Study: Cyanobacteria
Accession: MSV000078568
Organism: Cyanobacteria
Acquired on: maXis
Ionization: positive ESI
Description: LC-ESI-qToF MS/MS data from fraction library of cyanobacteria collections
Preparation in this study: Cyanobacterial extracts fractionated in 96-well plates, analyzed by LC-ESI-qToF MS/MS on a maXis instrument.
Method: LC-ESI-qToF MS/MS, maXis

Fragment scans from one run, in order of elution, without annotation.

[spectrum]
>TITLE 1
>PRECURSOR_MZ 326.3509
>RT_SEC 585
M/Z|Intensity
158.154|7
256.262|100
257.265|19

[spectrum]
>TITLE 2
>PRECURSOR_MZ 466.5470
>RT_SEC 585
M/Z|Intensity
124.117|36
214.252|43
226.955|40
230.063|43
242.285|100
243.288|37
271.340|52
309.243|38
345.176|35
355.209|35
367.315|46
389.027|35
400.713|36
424.251|45
449.254|58
463.370|53
463.777|51
464.371|38

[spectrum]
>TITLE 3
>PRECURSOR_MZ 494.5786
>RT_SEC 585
M/Z|Intensity
107.093|100
108.088|66
199.099|69
216.164|75
226.949|93
241.275|75
242.285|93
270.314|71
274.189|68
288.923|78
333.125|76
353.699|68
362.923|98
411.303|73
451.253|68
454.160|75
491.439|73
492.551|83

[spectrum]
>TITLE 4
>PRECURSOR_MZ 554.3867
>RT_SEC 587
M/Z|Intensity
157.086|67
158.960|74
163.112|64
175.042|79
207.116|67
226.957|89
235.131|67
281.086|64
336.920|68
383.940|70
428.224|91
507.256|68
517.175|65
518.357|68
547.878|100
551.616|99
552.375|82
552.457|76

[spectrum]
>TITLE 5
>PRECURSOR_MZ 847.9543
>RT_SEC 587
M/Z|Intensity
158.960|6
191.087|5
226.950|10
301.211|5
335.020|7
396.037|5
430.909|11
450.220|6
466.528|8
521.360|5
522.596|100
523.282|6
523.596|60
524.603|12
574.175|6
666.426|6
845.283|5
846.227|6

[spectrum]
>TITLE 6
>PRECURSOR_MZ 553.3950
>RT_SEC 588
M/Z|Intensity
143.078|29
158.965|44
245.117|30
265.964|33
276.137|29
295.067|36
337.275|29
346.263|32
393.214|39
400.780|38
400.812|29
423.198|30
465.405|36
530.874|36
550.369|30
551.355|100
551.555|33
551.887|33

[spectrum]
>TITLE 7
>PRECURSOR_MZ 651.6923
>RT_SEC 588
M/Z|Intensity
109.100|5
179.132|5
221.119|5
225.916|4
226.954|12
229.095|5
319.226|5
326.341|100
326.396|5
327.344|26
329.245|5
446.903|5
480.243|5
508.418|5
583.782|4
584.898|5
648.447|6
649.441|9

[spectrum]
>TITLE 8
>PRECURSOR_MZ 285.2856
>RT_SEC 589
M/Z|Intensity
95.083|46
103.073|48
107.087|100
115.077|46
125.096|53
135.119|49
149.135|50
159.136|42
163.145|79
173.154|53
177.163|81
187.163|80
200.942|49
207.793|47
215.152|50
222.141|41
231.048|46
246.874|45

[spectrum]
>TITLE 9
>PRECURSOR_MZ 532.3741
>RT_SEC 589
M/Z|Intensity
141.180|54
163.071|48
203.157|50
205.059|48
212.142|47
226.955|57
260.202|48
299.176|49
329.241|100
453.787|51
464.100|54
465.209|98
465.368|76
529.381|64
529.838|59
530.334|79
530.391|70
530.443|50

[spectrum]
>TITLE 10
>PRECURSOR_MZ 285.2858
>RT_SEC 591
M/Z|Intensity
117.091|68
125.097|51
127.153|63
131.108|48
133.009|46
137.135|43
140.064|48
145.123|100
149.094|45
151.147|45
187.149|45
201.182|59
229.222|45
243.232|44
247.187|45
247.237|46
268.260|47
283.277|51

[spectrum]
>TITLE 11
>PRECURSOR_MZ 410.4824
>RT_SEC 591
M/Z|Intensity
81.072|57
111.115|66
137.128|49
156.979|51
161.125|53
162.132|56
169.080|51
203.176|58
207.208|57
294.285|52
323.231|74
324.264|53
341.231|79
359.268|54
366.189|70
371.371|79
407.197|51
408.324|100

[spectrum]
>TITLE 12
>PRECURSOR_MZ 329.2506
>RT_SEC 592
M/Z|Intensity
102.091|35
143.031|18
185.203|18
211.821|19
249.081|19
263.122|15
268.281|19
284.803|16
285.277|33
285.791|15
286.282|41
288.287|17
326.342|58
326.382|30
327.138|21
327.193|36
327.247|22
327.343|100

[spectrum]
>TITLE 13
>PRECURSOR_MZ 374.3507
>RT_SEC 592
M/Z|Intensity
105.069|55
106.076|60
122.094|56
163.911|52
187.073|54
190.799|41
244.843|41
255.231|59
305.153|49
305.207|55
327.076|46
329.247|43
333.282|100
359.253|40
359.294|51
371.402|53
372.315|45
372.364|46

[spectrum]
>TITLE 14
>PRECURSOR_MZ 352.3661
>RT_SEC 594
M/Z|Intensity
107.089|81
153.155|54
156.130|50
160.140|80
160.989|57
182.980|69
184.172|86
198.224|67
272.269|54
282.266|54
286.101|63
311.301|80
331.307|60
350.189|100

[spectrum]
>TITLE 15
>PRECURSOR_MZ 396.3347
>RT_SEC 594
M/Z|Intensity
119.092|26
131.133|29
146.118|32
169.099|26
175.148|32
198.956|26
200.151|27
211.144|29
319.231|28
322.346|28
329.241|100
330.236|35
349.825|28
352.358|41
381.310|27
393.208|27
394.211|52
394.367|45

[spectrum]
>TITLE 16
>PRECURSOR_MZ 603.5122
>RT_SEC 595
M/Z|Intensity
131.085|41
137.095|44
163.109|48
226.947|76
249.147|47
261.143|42
275.194|42
283.139|43
291.203|42
375.193|46
406.342|49
465.218|100
466.244|42
477.330|43
600.397|79
600.461|52
600.529|46
601.404|55

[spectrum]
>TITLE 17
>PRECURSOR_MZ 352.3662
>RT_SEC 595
M/Z|Intensity
100.076|79
133.103|68
135.115|72
185.162|67
199.009|86
212.203|100
213.259|79
265.960|79
271.136|77
289.243|67
294.865|75
300.155|67
314.299|96
318.161|86
323.229|72
324.299|75
331.296|96
349.757|70

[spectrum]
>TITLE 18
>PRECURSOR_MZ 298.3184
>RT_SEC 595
M/Z|Intensity
90.981|50
95.084|56
121.032|44
121.102|59
122.059|56
156.889|42
184.885|51
236.847|62
252.877|44
257.248|100
258.249|50
259.304|47
266.795|54
280.200|50
288.705|49

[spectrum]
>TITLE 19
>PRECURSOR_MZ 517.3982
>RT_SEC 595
M/Z|Intensity
99.043|51
159.050|58
231.214|54
237.100|53
252.026|57
256.058|75
256.966|49
257.209|49
278.102|53
291.237|53
311.933|53
329.250|48
450.326|52
473.854|51
486.132|58
500.382|70
515.338|100
515.365|83

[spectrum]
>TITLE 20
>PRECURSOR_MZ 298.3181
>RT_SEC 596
M/Z|Intensity
139.149|46
148.116|33
162.921|58
170.153|39
171.139|38
184.890|68
246.227|33
251.155|35
253.155|39
257.245|100
258.244|32
287.054|37
296.175|38

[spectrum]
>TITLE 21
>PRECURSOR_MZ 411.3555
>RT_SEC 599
M/Z|Intensity
95.094|100
177.161|67
187.144|75
190.170|95
242.280|69
249.188|70
253.190|74
267.212|66
292.093|74
327.321|95
341.238|67
349.248|69
367.306|84
371.158|69
371.360|72
372.177|67
389.298|77
395.329|67

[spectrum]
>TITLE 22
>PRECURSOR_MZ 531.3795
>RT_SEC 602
M/Z|Intensity
121.076|70
122.099|47
139.172|63
177.134|58
193.087|71
200.114|54
210.121|50
226.951|100
236.100|49
277.197|59
289.101|60
341.201|83
393.724|49
408.266|52
447.772|51
528.539|89
529.379|58
529.793|54

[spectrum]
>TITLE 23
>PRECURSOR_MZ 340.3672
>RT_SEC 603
M/Z|Intensity
102.093|20
114.091|18
133.986|26
186.179|22
199.191|19
228.228|23
254.106|26
254.277|25
255.284|20
270.279|100
281.070|27
298.309|18
298.877|25
303.159|17
336.873|18
337.104|18
338.107|27
338.334|32

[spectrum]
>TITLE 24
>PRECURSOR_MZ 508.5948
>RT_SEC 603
M/Z|Intensity
200.953|72
206.982|68
207.168|71
224.050|68
231.081|69
249.178|68
268.143|68
269.183|63
362.792|65
392.982|63
441.335|100
463.316|66
467.339|68
469.255|63
499.363|77
505.335|65
506.316|75
506.559|72

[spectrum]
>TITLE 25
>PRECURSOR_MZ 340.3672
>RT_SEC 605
M/Z|Intensity
103.038|12
143.104|13
145.140|12
163.076|12
184.891|12
213.038|14
225.043|13
254.284|28
268.263|14
270.279|100
271.279|22
275.859|11
280.303|14
306.697|15
319.902|15
338.102|23
338.202|13
338.303|11

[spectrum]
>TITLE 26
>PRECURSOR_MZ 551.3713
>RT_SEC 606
M/Z|Intensity
138.949|10
221.196|11
339.299|10
357.244|12
367.279|10
375.201|17
478.218|14
478.270|19
484.759|10
490.285|11
515.795|10
521.286|17
533.243|16
536.294|12
548.266|22
549.289|100
549.381|12
549.448|24

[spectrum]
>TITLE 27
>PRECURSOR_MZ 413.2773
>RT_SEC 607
M/Z|Intensity
166.166|11
184.130|11
217.098|12
227.012|11
255.157|13
277.292|14
297.235|12
301.139|32
302.146|16
371.164|27
372.857|11
377.111|13
394.209|12
395.356|11
410.471|100
411.228|13
411.338|54
411.473|29

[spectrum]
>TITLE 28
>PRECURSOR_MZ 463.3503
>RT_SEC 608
M/Z|Intensity
123.094|58
158.967|57
193.080|100
214.260|67
215.088|58
219.091|58
226.948|77
249.168|58
270.321|51
299.028|54
329.192|54
337.282|54
360.778|61
393.321|55
447.008|67
460.282|57
460.390|64
461.352|54

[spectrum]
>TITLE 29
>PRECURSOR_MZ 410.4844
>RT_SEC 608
M/Z|Intensity
109.100|29
207.211|29
212.765|40
243.940|29
253.199|35
291.077|29
299.090|27
301.139|100
325.655|31
343.271|35
361.273|28
364.355|29
367.385|31
370.987|30
375.216|41
379.065|29
391.310|29
408.358|29

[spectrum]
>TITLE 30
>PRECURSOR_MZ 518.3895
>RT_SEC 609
M/Z|Intensity
138.968|13
243.940|12
249.061|15
299.710|11
305.127|24
307.188|12
361.190|100
362.195|25
363.174|14
375.428|12
417.253|18
418.262|12
448.249|12
452.384|18
473.313|57
474.318|77
475.331|19
515.367|14
